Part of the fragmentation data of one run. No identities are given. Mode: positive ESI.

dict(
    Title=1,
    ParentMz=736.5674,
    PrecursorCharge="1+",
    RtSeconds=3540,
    mz=[184.003,184.987,294.254,185.985,266.259,612.574],
    i=[100,28,12,11,3,2]
)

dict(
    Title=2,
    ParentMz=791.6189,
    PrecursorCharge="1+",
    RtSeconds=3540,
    mz=[184.072,185.076,186.076,124.999,187.080],
    i=[100,31,22,3,3]
)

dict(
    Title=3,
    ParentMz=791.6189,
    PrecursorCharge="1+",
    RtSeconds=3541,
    mz=[184.006,185.007,185.995,406.298,611.719,407.247,606.602,186.946,386.203,650.534,773.585,262.231],
    i=[100,36,31,9,7,6,5,5,4,3,3,3]
)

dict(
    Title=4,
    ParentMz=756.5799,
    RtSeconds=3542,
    mz=[615.568,393.273,697.462,392.271,364.252,394.253,365.251,738.560,363.281,366.246,573.478,184.019,391.289],
    i=[100,71,58,55,35,34,33,30,11,10,7,7,5]
)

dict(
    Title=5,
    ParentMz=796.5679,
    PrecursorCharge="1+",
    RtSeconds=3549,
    mz=[184.072,655.562,369.334,124.999,95.085,203.178,119.085],
    i=[100,22,12,3,3,3,2]
)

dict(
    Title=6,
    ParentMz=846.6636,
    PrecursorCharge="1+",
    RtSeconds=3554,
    mz=[661.621,705.652,788.675,803.585,183.989,828.646,787.576,662.508,660.657,478.441,704.587],
    i=[100,56,23,16,16,8,8,4,4,2,2]
)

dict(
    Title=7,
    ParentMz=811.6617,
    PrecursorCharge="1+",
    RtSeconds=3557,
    mz=[184.020,794.679,184.980,753.526,752.604,793.665],
    i=[100,22,12,5,4,3]
)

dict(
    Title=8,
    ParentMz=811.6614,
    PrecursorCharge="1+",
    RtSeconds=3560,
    mz=[184.051,793.683,752.636,751.546],
    i=[100,18,11,4]
)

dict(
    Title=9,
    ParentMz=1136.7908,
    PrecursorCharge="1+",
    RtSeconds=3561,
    mz=[650.666,974.797,632.684,812.732,1118.867,974.088,811.654,651.668],
    i=[100,26,18,15,3,2,2,2]
)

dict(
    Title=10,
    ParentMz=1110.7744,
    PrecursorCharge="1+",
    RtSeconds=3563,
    mz=[624.657,948.673,606.630,786.765,1092.793],
    i=[100,32,19,14,3]
)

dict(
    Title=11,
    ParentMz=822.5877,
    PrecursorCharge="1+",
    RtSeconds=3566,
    mz=[184.072,681.577,395.350,95.085,109.101,119.085,124.999,203.178,321.313,91.054,133.100,341.303,131.085,97.101],
    i=[100,29,15,4,3,3,3,3,3,3,3,2,2,2]
)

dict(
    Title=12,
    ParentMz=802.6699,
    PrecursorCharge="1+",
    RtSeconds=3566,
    mz=[184.072,164.007,759.525,120.966,661.549,185.076,198.088,622.611,519.282,279.267,639.566,186.077,679.555,124.999,282.278,300.288],
    i=[100,18,14,12,12,11,10,8,7,5,4,3,3,2,2,2]
)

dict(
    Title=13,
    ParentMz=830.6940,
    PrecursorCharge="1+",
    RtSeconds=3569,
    mz=[668.746,667.877,812.699,666.799,183.949,470.351,418.310,771.573,645.672,772.597,801.128,647.611,689.585,802.190,669.576],
    i=[100,26,15,11,11,6,6,5,5,4,4,2,2,2,2]
)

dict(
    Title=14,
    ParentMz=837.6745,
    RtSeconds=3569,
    mz=[183.995,778.583,654.562,819.775,652.605,777.705,184.952,653.592,779.521,651.685],
    i=[100,97,23,22,22,10,5,5,4,3]
)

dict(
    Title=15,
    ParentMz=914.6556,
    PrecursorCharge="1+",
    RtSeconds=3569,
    mz=[184.006,604.403,855.654,896.759,729.632,550.419,854.666,354.179,568.304,720.626,730.716,599.471,586.508,895.804,853.760,731.670,585.552,773.741,707.699,827.924,630.315,796.775,605.370,795.576,856.678,678.792,879.773,479.476],
    i=[100,35,35,28,26,24,23,23,20,15,12,10,10,8,8,8,7,7,6,6,6,6,5,5,5,5,5,5]
)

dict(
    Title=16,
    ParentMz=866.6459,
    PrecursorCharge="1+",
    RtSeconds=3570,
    mz=[184.025,681.624,184.994,185.986,784.597,807.571,262.037,779.511,848.627,207.963,659.729,768.628,525.372,683.672],
    i=[100,42,26,9,7,5,4,3,3,2,2,2,2,2]
)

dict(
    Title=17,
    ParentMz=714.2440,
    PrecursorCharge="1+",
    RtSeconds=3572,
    mz=[236.990,311.099,371.043,445.091,607.216,459.068,355.031,385.090,206.965,533.160,697.457,221.038,429.130],
    i=[100,17,11,7,7,7,6,6,6,5,3,2,2]
)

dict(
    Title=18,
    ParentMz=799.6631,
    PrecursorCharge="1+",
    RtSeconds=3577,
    mz=[184.035,659.621,782.677,185.007,757.612,658.644,741.546,657.765],
    i=[100,21,16,14,9,4,3,3]
)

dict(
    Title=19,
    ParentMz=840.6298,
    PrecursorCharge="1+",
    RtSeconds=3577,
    mz=[184.010,655.569,184.967,781.543,186.010,656.459,822.769,810.950,699.688],
    i=[100,98,17,10,7,3,3,3,2]
)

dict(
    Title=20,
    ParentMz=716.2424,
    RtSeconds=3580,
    mz=[237.078,184.072,239.074,238.078,339.287,353.303,311.093,313.097],
    i=[100,40,31,28,7,5,4,3]
)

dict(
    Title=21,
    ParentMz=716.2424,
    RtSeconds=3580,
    mz=[237.000,378.277,239.090,238.026,364.231,575.460,339.233,698.656,184.011,311.139,353.320,313.101,371.016,207.063,392.389,373.137,447.141,609.273,385.100,312.036,461.054,535.158,372.229,355.072,387.102,357.108,699.606,445.200],
    i=[100,58,37,35,28,21,21,18,16,12,11,10,9,8,7,7,7,6,6,5,5,4,4,4,4,3,3,3]
)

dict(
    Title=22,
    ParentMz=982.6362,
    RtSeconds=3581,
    mz=[788.691,701.511,427.267,383.158,384.453,964.937,341.025,799.779,722.548,445.237,605.604,355.256,380.017,866.015,669.525,902.295,923.736,965.854,658.794,583.752,787.525,265.186,629.850,431.096,642.402,373.439,603.353,852.787],
    i=[100,14,11,11,11,10,10,10,9,8,8,8,8,8,8,7,5,5,5,4,4,4,3,3,3,3,3,3]
)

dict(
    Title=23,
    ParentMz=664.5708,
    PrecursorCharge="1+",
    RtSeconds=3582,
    mz=[608.412,647.538,629.542,552.334,607.495,340.244,646.603,364.264,365.290,339.279,341.229,551.320,367.266,363.259,609.420],
    i=[100,94,25,15,13,6,6,5,4,4,4,4,2,2,2]
)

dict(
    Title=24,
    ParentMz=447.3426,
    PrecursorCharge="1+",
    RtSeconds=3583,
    mz=[289.039,141.027,307.125,85.078,99.060,430.984,148.999,429.264],
    i=[100,69,30,19,18,8,7,2]
)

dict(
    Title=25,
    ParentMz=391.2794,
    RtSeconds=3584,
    mz=[294.289,279.084,149.009,113.090,293.314,167.001,261.111,373.334,317.367,299.358,292.265,163.085,145.091,279.781,167.869],
    i=[100,98,95,34,24,20,17,8,6,5,3,3,3,2,2]
)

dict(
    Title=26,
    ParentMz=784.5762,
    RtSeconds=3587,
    mz=[725.491,724.592,184.006,643.594,601.539,603.610,604.609,621.647,622.654,602.621,726.158,642.624],
    i=[100,18,17,16,15,14,11,7,4,4,4,3]
)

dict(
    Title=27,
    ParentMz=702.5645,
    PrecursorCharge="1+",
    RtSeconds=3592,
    mz=[685.575,597.484,364.264,407.316,405.289,339.291,684.913,667.564,390.291,261.182,409.299,686.462],
    i=[100,42,32,31,22,11,11,8,6,3,3,3]
)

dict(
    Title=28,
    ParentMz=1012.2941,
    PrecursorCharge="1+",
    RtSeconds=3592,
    mz=[963.186,429.052,503.143,355.040,281.064,341.094,962.515,977.350,415.057,445.106,267.026,324.967,519.116,725.208,994.723,976.730,793.661,963.908,952.862,429.758,741.062,993.915,593.276,814.980,815.638,250.857,249.020,368.973],
    i=[100,96,79,34,31,29,29,24,16,15,12,12,11,10,9,9,9,7,6,6,6,5,5,5,5,5,4,4]
)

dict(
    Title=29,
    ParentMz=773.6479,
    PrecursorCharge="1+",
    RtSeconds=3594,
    mz=[184.014,496.345,756.665,185.010,633.565,650.585,478.325],
    i=[100,23,15,13,3,2,2]
)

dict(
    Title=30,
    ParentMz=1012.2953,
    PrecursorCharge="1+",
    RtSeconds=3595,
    mz=[965.163,505.138,429.169,431.151,503.155,355.094,430.057,371.134,504.297,281.097,979.208,949.170,341.039,963.038,519.202,417.266,650.984,283.085,447.186,356.074,953.996,678.573,282.174,520.244,966.163,727.204,284.964,267.054],
    i=[100,29,26,25,24,24,16,14,14,13,13,11,10,9,7,7,7,6,5,5,5,5,5,5,5,5,4,4]
)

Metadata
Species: Mus musculus
Preparation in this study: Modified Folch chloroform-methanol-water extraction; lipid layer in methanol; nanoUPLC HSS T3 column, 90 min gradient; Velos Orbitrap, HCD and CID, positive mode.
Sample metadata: strain: C57BL/6J; method: LC-MS/MS lipidomics, HSS T3 column, Velos Orbitrap, positive mode; material: lung
Study: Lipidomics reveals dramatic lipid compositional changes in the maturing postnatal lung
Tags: lipidomics, metabolomics, lung, development, proteomics
MassIVE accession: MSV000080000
